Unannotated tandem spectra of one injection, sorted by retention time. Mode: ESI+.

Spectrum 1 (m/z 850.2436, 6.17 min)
147.067 (1),
184.072 (2),
184.082 (1),
221.086 (1),
223.061 (3),
266.994 (1),
267.005 (1),
281.052 (7),
297.083 (5),
324.988 (1),
339.046 (2),
341.017 (11),
355.068 (30),
371.099 (29),
415.016 (1),
429.089 (22),
445.114 (10),
445.133 (7),
503.104 (10),
519.128 (4),
577.109 (1),
577.131 (2),
593.153 (1),
815.157 (1),
815.179 (2),
815.206 (6),
815.229 (5),
850.253 (100)

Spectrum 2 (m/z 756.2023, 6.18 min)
124.999 (7),
184.073 (100),
185.075 (8),
738.605 (2)

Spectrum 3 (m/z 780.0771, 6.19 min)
146.981 (3),
184.072 (45),
185.076 (6),
575.503 (9),
597.481 (36),
721.474 (48),
758.561 (70),
759.566 (100),
760.573 (46),
778.065 (2)

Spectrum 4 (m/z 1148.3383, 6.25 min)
184.071 (8),
575.500 (1),
597.479 (6),
692.565 (2),
721.454 (5),
721.482 (6),
722.483 (1),
731.597 (2),
746.571 (5),
746.604 (2),
753.580 (1),
758.508 (2),
758.564 (92),
759.541 (3),
759.580 (5),
760.555 (2),
780.544 (100),
781.502 (2),
781.552 (14),
782.540 (1),
784.576 (1),
806.566 (2),
808.589 (2),
809.588 (2),
1148.330 (39)

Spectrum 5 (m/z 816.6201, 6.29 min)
184.073 (35),
630.550 (1),
631.556 (5),
675.538 (1),
717.518 (1),
758.567 (100),
784.577 (1),
808.584 (9)

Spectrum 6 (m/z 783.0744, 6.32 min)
125.000 (3),
184.074 (100),
185.076 (8),
758.569 (3),
759.573 (3),
780.550 (5),
781.559 (4),
783.065 (4)

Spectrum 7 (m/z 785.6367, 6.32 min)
86.098 (4),
125.000 (9),
184.073 (100),
184.961 (3),
185.075 (42),
522.354 (3),
523.358 (4),
602.520 (2),
783.080 (17)

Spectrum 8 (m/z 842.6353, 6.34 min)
184.074 (13),
784.582 (100),
842.628 (33)

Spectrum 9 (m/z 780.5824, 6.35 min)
146.983 (4),
184.073 (100),
575.502 (5),
597.485 (33),
625.525 (4),
721.478 (37),
758.564 (70),
759.572 (71)

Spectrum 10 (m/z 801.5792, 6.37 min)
124.999 (3),
184.073 (100),
185.076 (3),
186.081 (3),
463.319 (5),
463.340 (4),
478.324 (3),
577.509 (4),
623.505 (3),
635.484 (3),
759.489 (4),
782.571 (3),
783.631 (3),
783.656 (3),
784.581 (99),
785.597 (12),
796.583 (26),
797.597 (3),
799.074 (2),
799.132 (3)

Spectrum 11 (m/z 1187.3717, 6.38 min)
184.073 (7),
623.493 (4),
747.492 (7),
772.584 (9),
780.551 (1),
782.559 (2),
783.573 (2),
784.582 (91),
785.587 (13),
797.573 (1),
806.565 (100),
807.566 (13),
808.572 (3),
809.581 (2),
831.573 (1),
1187.361 (33)

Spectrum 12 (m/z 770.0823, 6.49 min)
125.000 (4),
184.073 (100),
185.075 (17),
186.077 (4),
580.543 (2),
629.542 (2),
727.466 (4),
734.572 (3)

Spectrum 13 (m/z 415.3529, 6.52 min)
85.104 (1),
88.114 (3),
119.086 (1),
135.082 (3),
151.076 (58),
159.081 (1),
161.097 (1),
162.069 (2),
162.946 (4),
163.073 (3),
165.087 (4),
165.099 (1),
175.109 (2),
177.091 (17),
179.107 (3),
191.105 (19),
205.123 (12),
219.144 (3),
222.025 (2),
236.241 (2),
247.166 (1),
310.177 (4),
376.264 (2),
376.285 (8),
385.263 (4),
385.283 (22),
387.358 (8),
415.357 (100)

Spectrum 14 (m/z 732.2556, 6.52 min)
125.000 (3),
184.074 (100),
185.076 (16),
714.597 (4)

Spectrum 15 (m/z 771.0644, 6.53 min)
125.001 (3),
184.074 (100),
185.076 (28),
186.079 (11),
734.575 (2),
768.134 (2),
771.053 (12)

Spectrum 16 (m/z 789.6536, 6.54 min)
184.073 (100),
185.077 (2),
186.078 (2),
464.347 (2),
465.343 (4),
547.417 (3),
604.536 (6),
606.488 (4),
648.503 (6),
729.464 (2),
730.485 (17),
731.602 (20),
734.558 (2),
735.497 (3),
745.591 (2),
760.585 (2),
768.591 (11),
769.592 (10),
771.634 (13),
772.577 (9),
782.555 (2),
784.582 (10),
785.597 (3)

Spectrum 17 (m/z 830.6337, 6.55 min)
184.074 (21),
185.078 (2),
602.537 (2),
625.506 (1),
647.495 (8),
742.556 (2),
743.578 (18),
771.482 (16),
772.577 (100),
793.602 (2)

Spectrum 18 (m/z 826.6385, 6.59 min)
184.073 (17),
185.078 (1),
186.076 (1),
361.267 (2),
502.295 (1),
627.525 (1),
641.543 (2),
685.550 (1),
725.530 (2),
766.586 (4),
766.619 (2),
768.587 (54),
768.644 (1),
811.567 (1),
811.600 (1),
826.638 (100)

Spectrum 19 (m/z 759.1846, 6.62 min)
86.098 (1),
125.000 (3),
184.073 (100),
185.076 (20),
186.077 (4),
740.613 (2)

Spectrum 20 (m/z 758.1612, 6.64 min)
125.000 (2),
184.073 (100),
185.076 (6),
740.615 (2)

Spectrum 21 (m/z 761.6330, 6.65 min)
86.098 (4),
125.000 (10),
184.073 (100),
184.856 (3),
184.962 (5),
185.075 (40),
496.339 (3),
497.343 (4),
578.521 (3),
759.158 (17)

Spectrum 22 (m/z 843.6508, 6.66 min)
184.072 (30),
185.077 (1),
760.580 (100),
784.545 (1),
785.590 (3),
834.598 (77),
835.602 (76),
836.608 (6)

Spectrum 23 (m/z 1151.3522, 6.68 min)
184.072 (7),
599.499 (4),
696.540 (2),
723.492 (5),
732.577 (1),
733.627 (7),
734.625 (2),
756.578 (1),
756.602 (4),
758.557 (3),
760.582 (93),
761.589 (11),
761.627 (1),
770.587 (3),
770.606 (3),
780.525 (3),
781.559 (3),
782.561 (100),
783.566 (12),
784.564 (2),
786.599 (3),
787.605 (2),
791.589 (1),
792.560 (3),
795.624 (1),
808.570 (1),
808.584 (2),
1151.363 (37)

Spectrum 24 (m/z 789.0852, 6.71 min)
125.000 (4),
184.073 (100),
185.077 (28),
186.077 (12)

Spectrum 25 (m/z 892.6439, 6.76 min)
184.076 (10),
264.282 (4),
652.532 (11),
792.663 (13),
794.669 (16),
832.580 (23),
834.599 (81),
892.645 (100)

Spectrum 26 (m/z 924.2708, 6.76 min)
184.068 (15),
267.000 (21),
281.054 (31),
341.025 (32),
355.074 (62),
371.102 (74),
415.042 (7),
429.091 (100),
445.114 (73),
503.086 (4),
519.163 (17),
786.586 (41),
786.620 (10),
787.632 (15),
792.673 (83),
810.581 (16),
810.599 (17),
810.635 (21),
810.690 (11),
811.610 (16),
837.601 (16),
889.234 (52),
890.615 (22)

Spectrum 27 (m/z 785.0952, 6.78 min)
86.093 (2),
124.998 (3),
184.073 (100),
185.078 (10),
766.600 (5),
782.568 (8),
783.575 (4)

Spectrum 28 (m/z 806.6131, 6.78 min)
184.073 (38),
502.327 (3),
503.333 (1),
506.365 (2),
507.360 (2),
651.523 (2),
664.451 (1),
786.597 (100),
787.590 (1)

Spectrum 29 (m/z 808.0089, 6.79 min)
184.073 (43),
185.076 (5),
603.540 (2),
625.515 (5),
749.504 (7),
786.597 (66),
787.601 (100),
788.601 (50)

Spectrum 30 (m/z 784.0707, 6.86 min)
124.999 (3),
184.073 (100),
185.076 (8),
758.572 (1),
759.570 (1),
760.587 (2),
762.595 (1),
775.594 (1),
780.555 (2),
781.558 (1),
784.068 (1)

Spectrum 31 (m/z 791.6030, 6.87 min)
184.073 (7),
185.076 (3),
186.078 (3),
187.080 (1),
603.532 (1),
605.540 (2),
606.552 (18),
613.520 (1),
625.518 (1),
628.527 (1),
650.521 (4),
732.500 (1),
748.500 (3),
749.509 (1),
774.598 (5),
786.598 (5),
787.599 (1),
791.608 (100)

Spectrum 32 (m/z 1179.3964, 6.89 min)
184.071 (9),
429.371 (4),
744.585 (3),
750.547 (2),
758.563 (4),
758.601 (2),
760.591 (5),
767.543 (2),
774.597 (6),
775.600 (3),
782.565 (5),
782.601 (4),
786.597 (100),
787.588 (5),
787.622 (4),
788.598 (3),
796.553 (2),
796.580 (10),
797.628 (2),
806.548 (2),
808.555 (3),
808.582 (10),
809.575 (4),
809.625 (3),
810.618 (3),
811.593 (4),
812.598 (14),
832.586 (3)

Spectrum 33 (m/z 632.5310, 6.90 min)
81.071 (1),
95.087 (1),
109.102 (1),
131.091 (1),
135.122 (1),
147.120 (1),
149.135 (1),
161.138 (2),
163.148 (2),
243.213 (4),
245.228 (1),
261.218 (5),
263.231 (2),
311.253 (2),
317.252 (1),
335.258 (30),
336.229 (1),
337.274 (63),
339.297 (3),
361.271 (1),
523.434 (1),
523.463 (1),
531.415 (1),
545.427 (1),
597.484 (39),
615.494 (66),
615.542 (1),
632.525 (100)

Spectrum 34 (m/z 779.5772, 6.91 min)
184.073 (10),
185.077 (2),
603.533 (2),
607.563 (13),
637.565 (2),
638.559 (29),
720.575 (2),
720.596 (4),
721.587 (81),
744.608 (1),
768.554 (1),
779.572 (100)

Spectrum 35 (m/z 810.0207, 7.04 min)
184.073 (100),
185.079 (5),
604.539 (3),
626.499 (3),
626.523 (10),
627.508 (3),
629.540 (2),
651.528 (4),
725.540 (3),
726.508 (4),
750.491 (12),
750.516 (12),
759.646 (3),
760.599 (3),
760.632 (9),
775.519 (2),
781.622 (11),
782.596 (5),
782.620 (3),
783.611 (3),
784.572 (19),
785.558 (2),
785.587 (10),
785.637 (4),
786.595 (2),
787.598 (3),
799.518 (2),
807.991 (4)

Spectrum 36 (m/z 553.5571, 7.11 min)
252.268 (8),
253.271 (8),
264.268 (66),
265.272 (69),
270.279 (2),
271.281 (1),
282.279 (11),
283.283 (12),
505.518 (7),
517.517 (22),
533.821 (1),
535.526 (100)

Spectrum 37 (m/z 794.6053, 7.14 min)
184.073 (13),
653.549 (30),
735.530 (2),
794.597 (100)

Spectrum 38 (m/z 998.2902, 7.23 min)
207.034 (1),
221.089 (1),
223.068 (1),
266.999 (3),
281.052 (7),
297.080 (1),
341.009 (1),
341.019 (5),
355.069 (14),
371.101 (18),
415.035 (2),
429.087 (13),
445.116 (11),
503.104 (6),
503.124 (1),
519.125 (1),
519.151 (1),
593.151 (1),
720.540 (1),
734.582 (2),
793.647 (1),
811.659 (2),
921.587 (1),
921.622 (1),
963.243 (13),
981.621 (1),
998.286 (100)

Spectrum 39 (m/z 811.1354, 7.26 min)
125.000 (2),
184.074 (100),
605.552 (1),
627.534 (3),
628.534 (2),
650.583 (1),
751.523 (5),
752.523 (3),
774.578 (2),
788.615 (9),
793.656 (5),
809.077 (2),
811.125 (4)

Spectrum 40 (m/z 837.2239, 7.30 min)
184.074 (7),
266.997 (1),
281.052 (2),
282.054 (2),
341.020 (2),
342.016 (2),
343.015 (1),
355.070 (5),
356.071 (7),
357.069 (6),
358.065 (4),
371.100 (7),
372.100 (8),
373.099 (7),
374.096 (4),
430.088 (2),
431.079 (2),
432.083 (2),
445.119 (2),
446.121 (3),
447.115 (4),
448.117 (4),
632.571 (2),
653.543 (5),
654.545 (9),
777.538 (5),
778.540 (15),
837.215 (100)

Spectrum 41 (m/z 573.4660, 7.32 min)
59.063 (14),
252.982 (1),
356.281 (2),
555.499 (3),
573.468 (100)

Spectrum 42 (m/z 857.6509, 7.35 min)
184.073 (16),
797.635 (1),
798.641 (2),
799.657 (100)

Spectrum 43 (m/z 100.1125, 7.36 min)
53.041 (3),
55.058 (100),
58.069 (1),
83.088 (75),
100.115 (77)

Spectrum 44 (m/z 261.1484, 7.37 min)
98.976 (100),
99.978 (15),
101.012 (9),
139.999 (10),
140.013 (3),
141.007 (24),
141.037 (21),
159.033 (7),
159.995 (4),
177.067 (8),
200.066 (12),
201.062 (65),
201.092 (25)

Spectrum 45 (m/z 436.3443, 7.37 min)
57.070 (2),
71.088 (2),
84.082 (3),
88.115 (1),
113.134 (2),
149.023 (70),
162.947 (12),
167.034 (20),
222.019 (3),
250.260 (1),
254.144 (5),
261.153 (1),
275.159 (5),
279.159 (9),
349.199 (6),
353.202 (31),
391.281 (83),
397.298 (33),
406.304 (100),
406.802 (6)

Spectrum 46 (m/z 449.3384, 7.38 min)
59.063 (57),
86.096 (1),
162.947 (8),
222.021 (1),
250.253 (8),
264.277 (2),
350.341 (12),
366.218 (1),
374.374 (1),
404.304 (2),
404.332 (3),
410.305 (10),
410.803 (3),
419.312 (63),
419.810 (8),
420.312 (2),
449.338 (100)

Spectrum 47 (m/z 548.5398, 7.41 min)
59.068 (1),
67.057 (1),
84.081 (1),
135.118 (1),
149.058 (1),
157.136 (1),
224.231 (3),
236.236 (27),
252.266 (4),
254.252 (4),
264.270 (31),
282.278 (5),
312.326 (2),
518.519 (2),
518.552 (2),
530.524 (11),
530.553 (2),
531.439 (1),
548.536 (100)

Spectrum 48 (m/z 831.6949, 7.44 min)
184.074 (21),
185.078 (1),
773.650 (36),
813.687 (1),
831.687 (100)

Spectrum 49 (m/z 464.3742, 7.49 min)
74.098 (54),
100.112 (5),
149.024 (2),
165.038 (4),
343.010 (13),
405.376 (8),
431.089 (21),
434.320 (9),
447.103 (6),
447.122 (6),
464.379 (100)

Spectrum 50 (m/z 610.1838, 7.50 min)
73.049 (1),
147.066 (3),
207.031 (1),
221.084 (12),
266.999 (12),
281.051 (13),
311.260 (5),
313.273 (2),
326.964 (2),
337.273 (2),
339.289 (5),
355.070 (62),
371.101 (2),
400.986 (7),
415.036 (6),
489.055 (3),
575.500 (12),
577.126 (3),
593.160 (1),
593.514 (1),
610.183 (100)

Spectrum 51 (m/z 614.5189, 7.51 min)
83.090 (1),
100.112 (13),
147.065 (2),
221.083 (2),
223.077 (1),
268.996 (3),
281.018 (1),
282.051 (2),
283.044 (2),
285.040 (2),
295.037 (1),
309.042 (1),
355.075 (1),
357.067 (3),
358.060 (1),
358.072 (2),
359.061 (3),
359.083 (2),
373.097 (1),
403.989 (1),
404.995 (1),
417.035 (2),
419.013 (1),
563.357 (2),
579.372 (3),
579.513 (4),
581.122 (2),
614.521 (100)

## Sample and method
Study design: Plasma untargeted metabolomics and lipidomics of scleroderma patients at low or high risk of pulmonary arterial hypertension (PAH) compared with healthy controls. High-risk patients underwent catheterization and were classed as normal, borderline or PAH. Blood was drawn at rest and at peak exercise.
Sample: run type: pooled QC; method: reversed-phase LC-MS, positive mode, QTOF
Data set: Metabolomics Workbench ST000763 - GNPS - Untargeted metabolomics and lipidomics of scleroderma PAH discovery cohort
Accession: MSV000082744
